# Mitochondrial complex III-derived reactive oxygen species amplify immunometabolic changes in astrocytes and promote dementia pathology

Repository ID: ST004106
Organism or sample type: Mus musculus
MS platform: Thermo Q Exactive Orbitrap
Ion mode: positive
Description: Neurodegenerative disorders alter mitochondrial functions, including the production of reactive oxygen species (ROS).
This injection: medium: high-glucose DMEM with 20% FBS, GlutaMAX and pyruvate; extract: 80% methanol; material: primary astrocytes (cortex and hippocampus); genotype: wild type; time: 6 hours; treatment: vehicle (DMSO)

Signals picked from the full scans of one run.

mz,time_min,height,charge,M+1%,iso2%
181.031,5.93,9.4e4,-,-,-
330.973,5.93,8.8e4,1,29,30
348.038,5.93,8.6e4,1,39,32
407.264,5.93,6.3e4,-,-,-
165.043,5.93,5.3e4,-,-,-
286.996,5.93,5.3e4,-,-,-
240.120,5.93,5.2e4,-,-,-
412.976,5.93,5.0e4,1,28,-
247.004,5.95,5.0e5,-,-,-
329.006,5.95,1.4e5,-,-,-
306.028,5.95,1.3e5,-,-,-
264.017,5.95,8.8e4,1,29,-
165.045,5.95,7.0e4,-,-,-
269.010,5.95,5.2e4,-,-,-
432.008,5.95,4.9e4,-,-,-
209.052,5.99,6.4e4,-,-,-
265.051,6.01,1.1e5,-,-,-
311.020,6.01,5.5e4,-,-,-
199.041,6.03,9.8e4,-,-,-
288.030,6.03,7.2e4,-,-,-
308.007,6.03,6.8e4,-,-,-
165.044,6.03,6.0e4,-,-,-
226.082,6.03,4.7e4,-,-,-
223.041,6.06,2.2e5,-,-,-
247.053,6.06,4.2e4,-,-,-
225.038,6.10,7.0e4,-,-,-
224.042,6.10,6.3e4,-,-,-
313.000,6.10,5.6e4,-,-,-
267.031,6.10,4.9e4,-,-,-
119.089,6.12,3.1e5,-,-,-
241.154,6.12,2.4e5,1,15,-
197.027,6.12,1.1e5,-,-,-
165.045,6.12,8.3e4,-,-,-
139.050,6.12,7.7e4,-,-,-
177.142,6.12,5.3e4,-,-,-
204.993,6.12,4.1e4,-,-,-
372.000,6.12,3.8e4,-,-,-
118.082,6.12,3.8e4,-,-,-
197.001,6.14,3.4e5,-,-,-
112.087,6.14,2.8e5,-,-,-
178.109,6.14,8.4e4,-,-,-
118.090,6.14,4.6e4,-,-,-
229.154,6.16,4.6e5,1,13,-
175.045,6.16,2.9e5,1,12,16
216.071,6.16,2.1e5,1,12,13
104.992,6.16,1.4e5,-,-,-
249.081,6.16,1.1e5,-,-,-
167.091,6.16,8.8e4,-,-,-
159.076,6.16,5.4e4,-,-,-
293.046,6.16,4.0e4,-,-,-
117.113,6.19,6.2e4,-,-,-
350.018,6.19,6.0e4,-,-,-
307.029,6.19,4.2e4,-,-,-
248.004,6.21,6.2e4,-,-,-
347.005,6.21,5.7e4,-,-,-
271.063,6.21,5.4e4,-,-,-
309.041,6.21,4.1e4,-,-,-
249.001,6.23,6.7e4,-,-,-
206.087,6.23,3.9e4,-,-,-
201.039,6.25,4.5e4,-,-,-
138.043,6.29,6.3e4,-,-,-
200.054,6.32,3.9e5,1,9,-
175.001,6.32,2.5e5,-,-,-
127.123,6.32,1.3e5,-,-,-
183.023,6.32,7.5e4,-,-,-
262.977,6.32,5.9e4,-,-,-
283.023,6.32,5.9e4,-,-,-
178.072,6.32,4.2e4,-,-,-
548.291,6.32,3.9e4,-,-,-
195.099,6.34,1.6e5,-,-,-
325.034,6.34,1.0e5,1,27,29
260.062,6.34,6.3e4,-,-,-
146.019,6.34,5.7e4,-,-,-
181.009,6.34,4.4e4,-,-,-
202.067,6.38,9.9e4,-,-,-
279.068,6.38,7.3e4,-,-,-
288.016,6.38,5.5e4,-,-,-
239.050,6.38,3.8e4,-,-,-
197.001,6.40,1.9e5,-,-,-
143.030,6.40,6.5e4,-,-,-
265.063,6.40,5.3e4,-,-,-
238.027,6.40,4.9e4,-,-,-
286.037,6.40,4.2e4,-,-,-
225.033,6.42,4.7e5,-,-,-
186.054,6.42,1.7e5,-,-,-
223.052,6.42,1.1e5,-,-,-
102.066,6.42,9.6e4,-,-,-
136.087,6.42,9.0e4,-,-,-
149.082,6.42,7.0e4,-,-,-
330.026,6.42,5.9e4,1,28,28
175.098,6.42,4.6e4,-,-,-
244.089,6.45,3.9e5,1,13,16
244.026,6.45,9.6e4,-,-,-
351.011,6.45,9.1e4,1,29,28
332.006,6.45,8.2e4,1,25,26
242.047,6.45,7.6e4,1,26,32
263.032,6.45,6.7e4,1,28,37
220.044,6.45,6.3e4,-,-,-
307.022,6.45,6.1e4,-,-,-
226.033,6.45,5.7e4,-,-,-
